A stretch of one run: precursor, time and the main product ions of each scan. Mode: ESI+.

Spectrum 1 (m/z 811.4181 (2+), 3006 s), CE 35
productMz: [736.531, 680.052, 666.085, 1164.462, 737.385, 788.091, 723.031, 1165.465, 681.011, 1065.397, 1221.494, 722.306, 1222.570, 1066.446]
intensity: [100, 77, 23, 22, 17, 17, 14, 14, 10, 10, 9, 9, 8, 6]

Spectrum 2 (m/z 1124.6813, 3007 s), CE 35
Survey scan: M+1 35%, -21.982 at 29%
productMz: [1066.587, 1065.575, 1106.602, 1105.578, 994.553, 995.567, 1038.515, 1067.600, 1037.565, 863.599, 864.511, 1095.541, 1096.638]
intensity: [100, 89, 27, 20, 8, 7, 6, 6, 4, 4, 3, 3, 3]

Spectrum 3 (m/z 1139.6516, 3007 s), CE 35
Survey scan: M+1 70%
productMz: [1081.549, 1121.521, 1082.497, 1010.457, 1053.593, 1122.625]
intensity: [100, 39, 9, 5, 5, 4]

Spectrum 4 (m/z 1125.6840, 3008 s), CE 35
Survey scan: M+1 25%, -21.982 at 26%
productMz: [1067.571, 1066.619, 1107.592, 1106.551, 1065.858, 995.550, 996.589, 1039.741, 1038.550, 864.427, 1097.587, 1068.539]
intensity: [100, 81, 28, 21, 11, 8, 8, 7, 5, 5, 4, 4]

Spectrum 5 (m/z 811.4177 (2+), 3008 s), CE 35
productMz: [736.542, 680.017, 1164.448, 1165.482, 788.119, 666.477, 680.919, 665.837, 737.385, 723.094, 1221.473, 722.348, 1065.433, 1222.489]
intensity: [100, 66, 18, 17, 17, 15, 13, 12, 11, 11, 11, 10, 9, 8]

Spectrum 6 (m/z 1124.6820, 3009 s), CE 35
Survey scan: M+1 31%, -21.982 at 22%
productMz: [1066.566, 1065.556, 1106.591, 1105.595, 995.545, 1038.567, 994.553, 1067.685, 1096.568, 864.533]
intensity: [100, 48, 28, 11, 9, 6, 5, 5, 4, 3]

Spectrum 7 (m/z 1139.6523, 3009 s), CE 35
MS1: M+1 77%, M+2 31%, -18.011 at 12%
productMz: [1081.511, 1121.523, 1082.577, 1010.401, 1053.458]
intensity: [100, 38, 9, 6, 4]

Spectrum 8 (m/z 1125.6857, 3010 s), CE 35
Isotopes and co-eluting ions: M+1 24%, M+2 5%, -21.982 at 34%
productMz: [1067.587, 1066.572, 1107.619, 1106.755, 996.572, 1039.566, 995.673, 1097.643, 1068.609, 864.591, 1038.570]
intensity: [100, 50, 26, 13, 8, 7, 4, 4, 3, 3, 3]

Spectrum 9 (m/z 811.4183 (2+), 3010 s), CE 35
productMz: [736.961, 680.438, 736.241, 679.747, 666.070, 1164.446, 788.261, 1165.437, 793.382, 723.082, 1065.439, 1221.493, 1222.510, 722.401]
intensity: [100, 74, 61, 42, 26, 24, 24, 22, 17, 15, 14, 13, 13, 12]

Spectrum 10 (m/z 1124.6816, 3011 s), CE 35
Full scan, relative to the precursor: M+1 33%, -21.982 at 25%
productMz: [1065.575, 1066.567, 1106.587, 1105.525, 994.524, 995.539, 1037.641, 1038.667, 1067.578, 863.404, 864.473, 1096.559]
intensity: [100, 99, 27, 22, 9, 7, 6, 5, 5, 4, 4, 3]

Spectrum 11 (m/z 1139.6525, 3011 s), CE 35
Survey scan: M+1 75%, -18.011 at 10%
productMz: [1081.515, 1121.522, 1082.576, 1010.470, 1053.568, 1122.638]
intensity: [100, 38, 8, 6, 5, 4]

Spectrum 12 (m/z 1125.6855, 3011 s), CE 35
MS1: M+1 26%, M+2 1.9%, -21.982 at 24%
productMz: [1066.545, 1067.568, 1106.592, 1107.609, 995.636, 996.574, 1038.597, 1039.596, 864.459]
intensity: [100, 60, 22, 17, 8, 5, 5, 4, 4]

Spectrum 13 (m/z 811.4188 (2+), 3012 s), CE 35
productMz: [736.545, 680.084, 1164.502, 666.074, 737.369, 1165.560, 723.012, 1221.445, 681.017, 722.303, 787.763, 1065.428, 788.507, 1222.486]
intensity: [100, 66, 24, 23, 20, 15, 14, 12, 12, 10, 10, 10, 9, 9]

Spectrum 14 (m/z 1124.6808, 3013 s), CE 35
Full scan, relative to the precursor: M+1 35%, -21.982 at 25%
productMz: [1066.567, 1065.588, 1106.600, 1105.571, 995.592, 994.550, 1038.577, 1067.617, 1037.564, 864.573, 863.512, 1096.595]
intensity: [100, 87, 25, 19, 8, 7, 6, 6, 6, 4, 3, 3]

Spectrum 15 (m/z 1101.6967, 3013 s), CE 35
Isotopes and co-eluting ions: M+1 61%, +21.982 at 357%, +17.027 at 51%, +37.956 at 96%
productMz: [665.173, 1083.521, 647.216, 496.373, 1043.454, 485.298, 607.225, 486.307, 504.386, 339.234, 970.485, 391.281, 988.540, 891.383]
intensity: [100, 31, 28, 18, 15, 13, 10, 10, 7, 5, 5, 5, 5, 5]

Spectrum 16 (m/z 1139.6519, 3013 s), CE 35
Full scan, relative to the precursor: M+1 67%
productMz: [1081.469, 1121.521, 1082.555, 1010.385, 1053.442, 1122.508]
intensity: [100, 41, 8, 6, 5, 3]

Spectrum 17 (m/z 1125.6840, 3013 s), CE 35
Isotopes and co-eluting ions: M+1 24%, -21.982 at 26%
productMz: [1066.633, 1067.562, 1106.545, 1107.619, 1065.990, 995.606, 996.603, 1038.661, 1039.579, 864.519, 1096.548]
intensity: [100, 77, 28, 22, 19, 9, 6, 6, 5, 4, 4]

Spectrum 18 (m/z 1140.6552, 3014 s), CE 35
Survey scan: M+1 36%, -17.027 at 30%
productMz: [1082.507, 1081.541, 1122.548, 1121.553, 1010.489, 1011.511, 1054.537, 1053.607, 1083.571]
intensity: [100, 77, 42, 28, 4, 4, 4, 4, 3]

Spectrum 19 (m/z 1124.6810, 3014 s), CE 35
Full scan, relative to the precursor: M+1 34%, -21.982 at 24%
productMz: [1066.572, 1065.704, 1106.597, 1067.551, 995.567, 1038.539, 1105.682, 864.383, 1096.566]
intensity: [100, 29, 27, 10, 7, 6, 6, 4, 4]

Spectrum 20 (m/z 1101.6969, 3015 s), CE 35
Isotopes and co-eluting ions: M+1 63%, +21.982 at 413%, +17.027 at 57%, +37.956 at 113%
productMz: [665.223, 647.240, 1083.578, 485.182, 496.337, 1043.454, 607.179, 970.296, 486.129, 891.363, 632.337, 339.122, 988.281, 892.325]
intensity: [100, 36, 24, 20, 20, 14, 13, 7, 7, 7, 5, 5, 4, 4]

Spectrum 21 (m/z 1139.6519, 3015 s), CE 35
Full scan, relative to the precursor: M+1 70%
productMz: [1081.526, 1121.558, 1082.615, 1010.514, 1053.601]
intensity: [100, 35, 6, 6, 5]

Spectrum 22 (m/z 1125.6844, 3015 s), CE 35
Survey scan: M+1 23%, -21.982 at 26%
productMz: [1067.562, 1066.631, 1107.592, 1106.561, 1065.961, 996.518, 995.532, 1038.594, 1039.590, 1068.696, 864.475, 1097.509, 1096.549]
intensity: [100, 80, 27, 21, 20, 8, 8, 5, 5, 4, 4, 3, 3]

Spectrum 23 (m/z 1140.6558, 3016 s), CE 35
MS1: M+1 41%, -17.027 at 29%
productMz: [1082.522, 1081.526, 1122.520, 1121.500, 1054.622, 1011.502, 1010.468, 1083.557, 1053.560]
intensity: [100, 89, 42, 32, 5, 5, 4, 4, 4]

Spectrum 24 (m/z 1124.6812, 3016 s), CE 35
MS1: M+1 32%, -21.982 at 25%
productMz: [1066.568, 1065.558, 1106.650, 1105.601, 995.500, 1067.495, 1038.546, 994.474, 864.504, 1096.639, 1037.514]
intensity: [100, 45, 24, 11, 8, 6, 6, 5, 3, 3, 3]

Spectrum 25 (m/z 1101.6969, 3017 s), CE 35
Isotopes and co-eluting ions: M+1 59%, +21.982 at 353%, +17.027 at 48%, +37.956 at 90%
productMz: [665.200, 647.290, 1083.508, 496.340, 485.269, 1043.407, 607.310, 486.251, 891.304, 497.356, 339.246, 419.443, 970.387, 504.160]
intensity: [100, 41, 34, 32, 31, 14, 12, 9, 8, 8, 7, 7, 6, 6]

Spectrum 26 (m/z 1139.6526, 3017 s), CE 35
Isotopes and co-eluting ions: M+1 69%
productMz: [1081.515, 1121.481, 1082.485, 1122.578, 1053.523, 1010.543]
intensity: [100, 38, 9, 5, 4, 4]

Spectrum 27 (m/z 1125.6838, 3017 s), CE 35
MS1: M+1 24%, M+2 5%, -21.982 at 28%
productMz: [1066.537, 1067.573, 1106.574, 1107.589, 995.557, 996.543, 1038.544, 1039.628, 864.497]
intensity: [100, 78, 23, 22, 9, 5, 5, 5, 3]

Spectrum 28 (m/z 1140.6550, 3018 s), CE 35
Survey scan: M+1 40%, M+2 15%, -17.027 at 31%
productMz: [1082.493, 1081.543, 1122.517, 1121.562, 1054.468, 1011.436, 1010.470, 1083.549, 1053.454]
intensity: [100, 72, 39, 24, 5, 5, 4, 4, 3]

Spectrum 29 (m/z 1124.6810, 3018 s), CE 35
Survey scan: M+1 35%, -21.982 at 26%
productMz: [1066.558, 1065.687, 1106.576, 995.586, 1038.534, 1067.595, 1105.581, 1096.634, 864.509, 994.522]
intensity: [100, 41, 26, 8, 7, 7, 6, 4, 4, 3]

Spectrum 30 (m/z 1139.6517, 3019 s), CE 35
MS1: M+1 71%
productMz: [1081.533, 1121.574, 1082.469, 1053.568, 1010.518, 1122.640]
intensity: [100, 38, 9, 5, 5, 3]

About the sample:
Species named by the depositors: Spinacia oleracea
Mass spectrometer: LTQ-FT (Thermo Fisher Scientific)
Sample: organism: Spinacia oleracea; cultivar: Wasesaradaakari; treatment: no film; tissue: leaf
Repository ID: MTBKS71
